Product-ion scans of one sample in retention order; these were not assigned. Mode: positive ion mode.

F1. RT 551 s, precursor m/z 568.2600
tall: 568.2566. medium: 500.1256, 486.9843, 533.2823, 278.2356, 406.2513, 551.3832, 359.7054, 539.7804, 446.8694, 491.2749, 550.4219, 329.1259, 247.1271, 303.1381, 313.1799, 117.0932, 453.2081.

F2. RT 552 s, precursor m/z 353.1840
tall: 236.1990, 208.2043, 166.1678, 147.1292, 124.1162, 164.8720, 110.1005, 227.0781, 125.0540, 138.1281, 213.0586, 125.9958, 279.1666, 293.1751, 209.1804, 210.0830, 265.1833, 267.1852.

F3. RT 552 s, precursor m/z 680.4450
tall: 477.3492, 518.6569, 372.1223, 369.1593, 314.1660, 611.2838, 639.3176, 556.3285, 231.1673, 441.0732, 468.2759, 619.4986, 104.0197, 411.0298, 314.0551, 341.0576, 435.1070, 646.3384.

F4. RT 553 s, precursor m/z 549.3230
tall: 429.1962, 487.3748, 491.1811, 89.0656, 223.1393, 531.2913, 379.2077, 465.1664, 146.0250, 207.1111, 423.1334, 220.1458, 391.1993, 541.1368, 236.2453, 309.2992, 145.1236, 513.3375.

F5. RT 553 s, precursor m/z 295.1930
tall: 81.0695, 107.0865, 149.1319, 135.1175, 245.2319, 109.1067, 259.8052, 119.0882, 67.0530, 95.0856, 158.9299, 196.1209, 123.0465, 186.1003, 139.0360, 121.1053, 126.0905, 245.2226.

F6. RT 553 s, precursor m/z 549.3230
tall: 533.2766, 489.3074, 261.2062, 309.1105, 151.0404, 352.1545, 427.1867, 363.2559, 264.1824, 389.3188, 532.2973, 281.1512, 331.0110, 493.7857, 509.3129, 99.0817, 123.1155, 341.1646.

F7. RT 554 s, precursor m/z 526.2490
tall: 210.0872, 138.0691, 517.8049, 212.0983. medium: 310.1372, 110.0392, 139.0662, 265.1165, 369.3004, 193.0085, 110.0305, 145.1109, 211.0883, 444.1638, 223.0697, 359.2198, 488.3085, 482.2405.

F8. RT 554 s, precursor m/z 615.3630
tall: 615.3585, 585.2148. medium: 511.0871, 333.6708, 89.0609, 541.9501, 581.8141, 491.9782, 507.2898, 357.1569, 423.2039, 480.2545, 533.3069, 177.1124, 327.1657, 580.3584, 263.1364, 323.0133.

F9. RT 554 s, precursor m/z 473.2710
tall: 351.1291. medium: 351.1477, 369.1480, 133.0701, 381.1354, 235.0159, 257.1122, 261.1463, 392.1472, 222.1487, 257.1253, 178.0474, 455.4076. short: 301.0433, 163.1217, 364.1627, 375.0639, 235.1723.

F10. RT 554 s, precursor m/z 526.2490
tall: 210.0836, 210.0934, 123.0399, 239.1290, 110.0384, 426.2169, 231.1186, 110.0314, 211.0879, 285.1744, 413.2370, 241.1952, 311.1542, 356.9594, 142.1243, 496.2732, 184.1390, 221.0433.

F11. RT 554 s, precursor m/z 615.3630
tall: 333.1970, 295.1897, 550.2892, 141.1618, 173.1328, 593.9492, 133.0928, 273.2459, 305.0865, 371.2281, 163.0046, 179.1037, 306.2409, 317.2013, 535.2518, 558.3456, 341.2253, 528.3204.

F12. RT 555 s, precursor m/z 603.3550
tall: 603.3620, 476.8081, 521.5750. medium: 206.9725, 535.7319, 449.2161, 457.2804, 421.2246, 251.1476, 299.2714, 357.1601, 499.1005, 481.3181, 543.3344, 553.9156, 137.0988, 207.1444, 542.3804.

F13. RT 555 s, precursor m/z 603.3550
tall: 258.8788, 449.2242, 469.2809, 337.1574, 314.1915, 484.2764, 301.0740, 269.2106, 389.0751, 207.0620, 417.1941, 421.2315, 433.2370, 481.2350, 385.2577, 457.2165, 389.2065, 203.0278.

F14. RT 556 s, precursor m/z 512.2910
tall: 205.1184, 322.0102, 439.2675, 265.1903, 147.1079, 374.2151, 476.2308, 289.1866, 398.0994, 484.2114, 451.3329, 164.1219, 288.0461, 330.2561, 456.5131, 148.0470, 213.0458, 396.4258.

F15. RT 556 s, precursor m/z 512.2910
tall: 173.1321, 147.0758, 192.0134, 320.1806, 181.1233, 450.0257, 232.2249, 281.1436, 288.9998, 83.0252, 123.0859, 325.1453, 409.2430, 347.2639, 438.2576, 331.2291, 368.0702, 197.1180.

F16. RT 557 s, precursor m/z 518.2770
tall: 317.1407, 363.1726, 363.1877, 318.1474, 243.1102, 459.2551, 289.1444, 297.2320, 285.1093, 364.1850, 257.1263. medium: 367.2236, 279.1661, 137.8907, 457.0128, 477.2245, 303.1700, 204.9264.

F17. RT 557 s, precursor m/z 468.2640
tall: 177.1782, 189.0956, 224.1488, 176.1088, 257.1180, 304.2810, 303.1807, 228.2123, 251.1300, 229.1291, 109.1101, 185.1349, 147.1228, 425.3087, 299.1267, 468.2571, 135.0786, 184.0792.

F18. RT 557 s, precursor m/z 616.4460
tall: 133.0949, 133.0823, 229.2286, 600.3915, 599.4418, 89.0602, 229.2157, 99.1212, 391.7187, 153.0585, 378.0289, 415.1223, 503.1968, 87.0456, 203.1123, 331.1439, 306.8652, 101.1203.

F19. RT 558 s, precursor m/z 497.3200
tall: 393.2967, 310.9748, 376.6992, 457.2267, 357.1458, 416.1132, 457.2405, 155.0901, 109.0722, 290.2362, 261.1255, 415.1311, 319.0479, 370.1758, 331.0504, 374.8074, 456.2383, 417.3008.

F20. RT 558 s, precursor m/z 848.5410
tall: 848.5326. short: 495.2195, 681.4037, 111.0840, 117.0989, 790.4125, 804.0690, 789.4741, 837.9193, 489.3344, 515.2386, 632.3376, 765.0718, 377.1431, 692.2985, 151.1106, 233.1788, 355.3703.

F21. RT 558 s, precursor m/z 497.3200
tall: 457.2250, 432.1734, 355.1489, 245.0094, 375.7464, 273.0981, 416.7346, 295.1737, 217.1145, 288.1320, 381.2185, 457.1288, 351.1396, 352.0504, 107.0861, 329.2091, 385.2454, 146.0975.

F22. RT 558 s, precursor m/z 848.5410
tall: 848.5416. medium: 446.1816, 786.9706, 274.9691, 540.2928, 254.1030, 737.2092, 632.2592, 188.1384, 233.1768, 833.5363, 834.5173. short: 580.8033, 390.1373, 721.3223, 117.0930, 517.2739, 679.3268.

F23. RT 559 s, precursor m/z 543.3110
tall: 212.1243, 357.1479, 329.1538, 385.2853, 301.1479, 431.2020, 507.3284, 279.1105, 444.2211, 496.9530, 358.1587, 526.3183, 330.2439, 525.3282, 119.0836, 273.1163, 405.2361, 513.2765.

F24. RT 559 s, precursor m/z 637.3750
tall: 327.1388, 601.3619, 499.1013, 406.1826, 329.1478, 510.2950, 532.3062, 207.0737, 599.2986, 626.3090, 376.8895, 533.9259, 546.3872, 386.2911, 492.3420, 569.3556, 490.3116, 559.2316.

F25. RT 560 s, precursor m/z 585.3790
tall: 585.3858. medium: 449.2467, 416.1192, 224.1908, 357.1490, 495.2588, 528.2773, 485.3098, 497.1964, 545.2202, 366.2490, 422.0315, 429.2141. short: 453.1663, 525.2719, 300.1411, 394.2560, 415.2519.

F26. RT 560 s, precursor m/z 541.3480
tall: 434.1481, 331.1864, 453.2614, 417.1075, 459.1242, 333.1050, 507.3214, 520.3012, 298.0587, 470.3051, 357.1592, 399.1829, 321.1478, 389.0982, 248.1501, 343.1264, 349.1963, 351.2024.

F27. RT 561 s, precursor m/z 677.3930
tall: 549.9472, 577.3594, 317.2166, 646.2772, 133.0897, 560.1213, 357.1713, 614.2983, 509.1161, 617.3602, 316.0970, 490.2384, 617.3941, 379.1150, 632.3339, 398.2242, 322.1341, 331.1761.

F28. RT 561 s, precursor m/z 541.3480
tall: 239.1763, 211.0974, 441.8067, 501.2275, 246.2016, 363.1419, 261.1475, 497.3411, 297.1797, 332.6623, 397.7988, 498.3427, 481.2386, 495.3245, 315.1929, 343.1611, 271.2093, 295.0760.

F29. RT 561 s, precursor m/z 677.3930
tall: 677.3847, 357.1671, 577.3600, 499.0777, 401.2303, 266.1208, 389.2452, 513.2482, 498.4239, 433.2354, 464.2689, 412.1075, 504.3081, 578.3724, 95.0845, 219.0961, 598.9813, 637.3757.

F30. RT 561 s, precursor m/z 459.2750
tall: 337.1528, 377.1904, 336.1574, 335.1614, 378.1779, 150.0978. medium: 211.1147, 415.3081, 377.1664, 323.1038, 379.1615, 296.1913, 343.2207, 357.1601, 381.2169, 419.2684, 337.0528, 442.3228.

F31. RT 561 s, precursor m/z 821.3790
tall: 821.3814. short: 493.0768, 474.0807, 620.2325, 625.0346, 381.1451, 813.8259, 542.7808, 531.2536, 555.2004, 601.2311, 775.5203, 493.2154, 682.2863, 723.8912, 347.1125, 633.2742, 635.8588.

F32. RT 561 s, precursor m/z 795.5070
tall: 795.5083. medium: 664.0688, 744.0618, 672.9708, 679.2344, 323.0903, 697.3279, 560.2073, 598.0535, 702.3005, 754.2866, 775.2874. short: 712.3661, 537.1209, 638.7770, 657.2000, 755.3104, 358.1436.

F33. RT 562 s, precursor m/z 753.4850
tall: 753.4936. medium: 357.1452. short: 713.4016, 499.2360, 513.2532, 305.1812, 567.0220, 671.0149, 712.1993, 621.3273, 533.2286, 708.4122, 629.0915, 673.2827, 291.1267, 469.2262, 470.2457, 671.3300.

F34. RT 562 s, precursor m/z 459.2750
tall: 336.1607, 337.1562, 378.1794, 337.1413. medium: 81.0429, 279.1592, 191.1060, 401.2955, 393.6709, 399.2550, 377.2022, 395.2400, 297.9831, 374.2085, 415.3157, 441.2679, 441.3067, 335.1494.

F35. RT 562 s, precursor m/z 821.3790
tall: 821.3768. medium: 509.1678. short: 265.1007, 656.8624, 734.3903, 780.1941, 562.9586, 634.9015, 429.0311, 515.9850, 753.4823, 538.6305, 346.2112, 489.1042, 453.1304, 602.1909, 636.2714, 244.1125.

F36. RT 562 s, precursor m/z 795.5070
tall: 795.5134. medium: 685.6890. short: 754.3200, 99.9875, 482.3342, 612.9150, 461.2538, 645.6682, 715.6993, 778.2256, 417.1064, 623.4529, 675.2084, 713.3746, 756.2458, 712.9604, 572.3130, 357.1595.

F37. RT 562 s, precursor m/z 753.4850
tall: 753.4886. medium: 455.2684, 117.1001, 603.8220, 623.3130. short: 141.0159, 544.3411, 369.1444, 530.2187, 624.9521, 518.7438, 499.0690, 578.2462, 696.3755, 424.1982, 479.1031, 723.2797, 357.1447.

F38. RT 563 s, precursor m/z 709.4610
tall: 709.4689. medium: 415.2124, 369.1138, 175.1326, 366.1361. short: 168.0692, 118.9945, 151.0610, 162.0843, 546.1159, 663.1083, 666.2333, 317.0941, 692.4044, 147.1138, 626.3896, 359.0626, 374.2469.

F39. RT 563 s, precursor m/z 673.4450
tall: 673.4428. medium: 655.3442, 301.1893, 362.1115, 600.2267, 441.2318, 655.3710, 116.0596, 245.1850, 427.3391, 644.6430, 378.9915, 495.7472, 655.4150, 157.1267, 440.2537, 502.2426, 525.3273.

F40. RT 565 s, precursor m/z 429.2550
tall: 429.2569, 177.0914, 105.0768, 253.1592, 149.0214. medium: 279.1966, 265.1275, 335.7104, 386.3238, 319.1806, 195.1279, 220.1640, 259.0407, 229.1103, 270.1984, 165.9526, 289.1009, 234.1213.

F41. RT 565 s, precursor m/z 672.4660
tall: 575.1166, 574.8904, 393.7155, 461.3402, 591.0986, 102.0671, 536.8956, 468.2881, 351.2244, 444.1368, 627.3389, 629.3540, 584.3246, 411.1276, 449.3612, 57.0367, 157.1186, 216.1073.

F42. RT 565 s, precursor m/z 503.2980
tall: 431.2201, 459.7873, 107.9680, 197.0850, 210.0911, 446.2268, 223.1321, 445.3396, 457.3076, 371.1278, 247.0417, 486.2973, 273.1433, 353.1525, 443.2694, 222.1479, 80.9506, 295.1621.

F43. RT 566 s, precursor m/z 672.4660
tall: 157.1270, 482.8272, 241.2197, 601.3411, 216.1512, 381.1457, 651.2482, 280.0719, 530.2392, 301.1039, 157.1132, 614.1970, 444.2717, 455.2143, 550.2746, 631.3200. medium: 99.0873, 218.0864.

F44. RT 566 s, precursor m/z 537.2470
tall: 455.2619, 537.2534, 501.2789, 276.2070, 192.9392, 457.7125, 520.2673, 138.0590, 140.0690, 453.2212, 451.3192, 342.4099, 374.1796, 183.0611, 425.1360, 484.8179. medium: 350.2494, 387.7513.

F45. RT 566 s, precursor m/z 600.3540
tall: 387.2109, 365.1481, 208.1471, 289.2153, 415.1314, 333.1066, 464.9832, 322.2340, 336.0971, 133.0917, 407.2772, 492.1740, 376.2014, 439.2446, 455.1168, 472.3313, 481.2498, 513.3421.

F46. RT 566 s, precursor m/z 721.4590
tall: 721.4607. medium: 452.7506, 468.9868, 573.3143, 680.3617, 538.2081, 557.2519, 245.1547, 423.2281, 354.1419, 618.2256, 644.4149, 579.2430, 110.0689, 359.1994, 390.0890, 457.1990, 246.0413.

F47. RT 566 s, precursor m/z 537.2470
tall: 477.3416, 315.1008, 415.0088, 293.1194, 222.0895, 439.1838, 247.1562, 432.0984, 264.1329, 324.0169, 310.1171, 455.2763, 213.1171, 520.3884, 154.0941, 316.2116, 378.2128, 510.2469.

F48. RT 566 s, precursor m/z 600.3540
tall: 395.3224, 393.3287, 428.2838, 101.0755, 385.2451, 206.1691, 500.1883, 377.1657, 418.2673, 507.2759, 537.3890, 538.3845, 552.7801, 452.3522, 500.4348, 560.1855, 339.2268, 540.2771.

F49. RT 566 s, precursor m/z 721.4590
tall: 721.4674. medium: 713.3497, 503.2994, 610.4846, 265.1039, 435.8401. short: 675.4064, 632.9396, 624.3644, 285.1687, 474.7979, 642.2411, 704.4597, 601.3801, 642.6840, 307.2380, 133.0862, 363.1300.

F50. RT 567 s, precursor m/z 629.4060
tall: 629.4083, 570.2910, 252.1577. medium: 573.2887, 238.1362, 584.3389, 120.0075, 259.2143, 331.2204, 584.1503, 496.1573, 616.1303, 115.0774, 399.1358, 468.9648, 470.0686, 505.9405, 606.7662.

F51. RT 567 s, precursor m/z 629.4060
tall: 251.1882, 158.1350, 406.3141, 316.1058, 558.4093, 240.1886, 325.0847, 446.1929, 475.1581, 375.1479, 380.2933, 379.1470, 310.1700, 589.2697, 464.1115, 240.1568, 265.1054, 279.2365.

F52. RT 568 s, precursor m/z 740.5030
tall: 678.7974, 614.9861, 183.0273, 630.9353, 199.1534, 370.1696, 627.2516, 432.6801, 659.2792, 670.9867, 461.3192, 582.3788, 615.8538, 423.0990, 527.1374, 602.0967, 242.1823, 458.0984.

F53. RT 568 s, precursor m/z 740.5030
tall: 740.5109. short: 612.2880, 694.1826, 493.1093, 355.2188, 620.3892, 433.1976, 706.0817, 681.1956, 374.7298, 433.1147, 683.3828, 569.1289, 341.2242, 467.1721, 647.4325, 312.3119, 629.9634.

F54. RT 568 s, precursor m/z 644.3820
tall: 357.1481, 211.1387, 515.3428, 275.1760, 352.2196, 393.2356, 279.0367, 327.1304, 389.3112, 572.2057, 581.3646, 204.0629, 437.2325, 537.9033, 601.2998, 321.0323, 556.2593, 607.3638.

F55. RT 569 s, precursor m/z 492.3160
tall: 369.1068, 410.1298, 212.0527, 346.2224, 438.3112, 220.0593. medium: 218.0620, 311.0501, 411.1738, 452.2472, 411.1293, 370.1109, 327.0612, 412.0843, 351.1302, 492.3094, 250.0214, 414.2131.

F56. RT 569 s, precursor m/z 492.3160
tall: 369.1011, 452.2536, 411.1317. medium: 411.1599, 430.1570, 342.0862, 371.1002, 298.0133, 370.0968, 410.1299, 368.1093, 389.3242, 446.2512, 151.0724, 189.1263, 204.0577, 351.1432, 310.0340.

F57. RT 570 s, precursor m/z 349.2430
tall: 291.2307. medium: 292.2346, 308.2192, 285.0318, 333.1897, 123.1212, 349.2450, 307.6844, 160.1231, 267.1371, 247.1830. short: 199.1095, 96.9984, 147.0828, 140.1451, 255.0195, 112.9844, 166.0545.

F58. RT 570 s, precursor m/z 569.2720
tall: 315.2152, 349.2730, 449.1923, 511.2294, 396.7228, 484.2807, 505.3553, 484.3047, 528.1744, 383.1888, 400.8083, 167.1182, 269.1360, 124.0497, 228.1575, 357.1479, 114.0940, 209.0451.

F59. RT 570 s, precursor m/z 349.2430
tall: 291.2336. medium: 292.2315, 303.1940, 232.1812, 309.2318, 222.0632. short: 123.0829, 291.1833, 319.1816, 163.1104, 94.0723, 190.0231, 268.0428, 271.1691, 280.1156, 125.0225, 172.0804, 117.0701.

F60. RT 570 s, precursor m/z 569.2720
tall: 569.2703, 309.1848, 342.1647, 469.1935, 418.2800, 533.3142, 166.0802, 459.3120, 437.2195, 505.7487, 420.6853. medium: 221.1501, 550.2436, 551.2816, 341.1736, 358.1425, 197.0484, 273.2161.

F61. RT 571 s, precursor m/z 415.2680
tall: 415.2725, 303.1586, 139.1196, 357.1414, 334.8557, 233.0421, 181.1309, 333.1710, 357.1536, 115.0645, 239.1121, 381.1890, 295.1619, 276.2468, 243.1002, 301.1039, 330.1655, 297.1468.

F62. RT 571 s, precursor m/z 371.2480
tall: 311.2978, 88.0766, 344.2868, 344.2659, 70.0702, 255.0968, 331.1745, 179.0749, 344.2526, 183.1058. medium: 123.0728, 243.1327, 265.2453, 214.1065, 218.0985, 123.0790, 211.1079, 213.0894.

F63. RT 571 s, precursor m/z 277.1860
tall: 201.0490, 91.0574, 161.1070. medium: 79.0562, 235.1367, 93.0665, 119.0916, 164.1119, 133.0981, 159.1288, 107.0848, 109.0973, 178.1039, 80.0651, 124.0859, 67.0571, 133.0258, 143.0819.

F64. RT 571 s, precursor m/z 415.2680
tall: 375.2577, 334.8454, 398.2948, 357.1463, 157.1246, 279.1333, 277.7222, 334.8575, 301.1761, 311.2958, 289.0898, 374.2820, 88.0712, 185.1296, 129.0720, 132.0987, 318.2047, 333.1267.

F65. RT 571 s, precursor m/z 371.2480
tall: 311.2929, 105.0320, 219.1727, 221.1183, 195.1286, 159.0431, 106.0856, 133.1035, 235.1066, 237.1916. medium: 283.2477, 331.1113, 122.0975, 241.1442, 331.2108, 192.1808, 190.9973, 88.0797.

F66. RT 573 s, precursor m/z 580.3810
tall: 370.1768, 331.1624, 465.1841, 496.1039, 503.1600, 302.0895, 324.1450, 347.1811, 177.0307, 276.0992, 433.1924, 247.0581, 335.2038, 339.1746, 540.3451, 268.2918, 265.1405, 338.1883.

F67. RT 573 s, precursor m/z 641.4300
tall: 101.0598, 101.0677, 598.4722. medium: 115.0802, 281.2434, 117.0871, 95.0847, 533.7961, 329.1191, 558.9495, 207.1229, 469.2094, 277.0701, 280.1803, 304.0749, 460.2260, 514.2881, 600.1098.

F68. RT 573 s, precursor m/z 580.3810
tall: 479.2884, 353.6991, 297.2020, 206.1237, 369.2022, 354.8490, 539.3517, 540.9587, 322.1396, 133.0853, 323.2076, 498.2840, 335.2544, 309.1693, 534.1976, 539.2754, 333.2086, 471.0961.

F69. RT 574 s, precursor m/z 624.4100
tall: 336.1764, 175.0026, 153.0175, 387.0358, 304.2049, 371.1308, 481.1659, 262.2013, 351.1922, 271.2069, 572.3440, 516.1979, 388.2208, 404.1810, 539.3212, 464.1222, 519.4072, 541.7396.

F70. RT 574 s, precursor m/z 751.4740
tall: 751.4786. short: 642.2584, 322.1708, 622.3608, 387.1590, 439.1333, 670.0022, 453.1706, 248.0774, 517.1727, 637.8536, 667.4499, 478.2399, 645.2806, 670.9564, 720.4295, 112.1074, 271.1839.

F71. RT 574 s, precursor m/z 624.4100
tall: 475.2499, 564.3820, 581.3320, 155.0709, 367.1736, 472.2132, 370.1653, 358.1332, 365.9477, 221.1437, 113.0635, 135.0820, 267.2615, 207.0605, 288.1757, 442.2519, 533.6706, 580.3289.

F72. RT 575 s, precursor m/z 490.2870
tall: 322.1435, 117.0977, 271.1255, 297.0763, 209.0381, 362.2375, 418.2373, 292.0924, 308.2025, 217.1153, 147.1185, 249.0888, 297.3473, 449.2423, 204.0533, 90.0647, 472.2748, 229.1357.

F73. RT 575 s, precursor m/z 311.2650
tall: 95.0844, 107.0880, 81.0705, 91.0258, 121.1114, 271.2084, 67.0586, 71.0502, 83.0900, 105.0700, 239.1020, 109.1039, 69.0678, 196.1056, 232.1514, 211.0604, 119.0897, 180.8667.

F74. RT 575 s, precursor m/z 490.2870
tall: 356.2596, 433.2582, 422.2376, 456.3484, 139.0379, 352.1616, 345.2474, 195.0684, 199.1069, 361.1774, 95.0840, 409.2394, 410.0765, 417.2589, 91.0582, 248.0624, 331.2259, 143.1164.

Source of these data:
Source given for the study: cover crops
Preparation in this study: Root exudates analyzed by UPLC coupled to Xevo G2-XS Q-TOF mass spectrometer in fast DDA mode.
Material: root exudate
Project: CoverCrop RootExudates LCMS/MS DDA
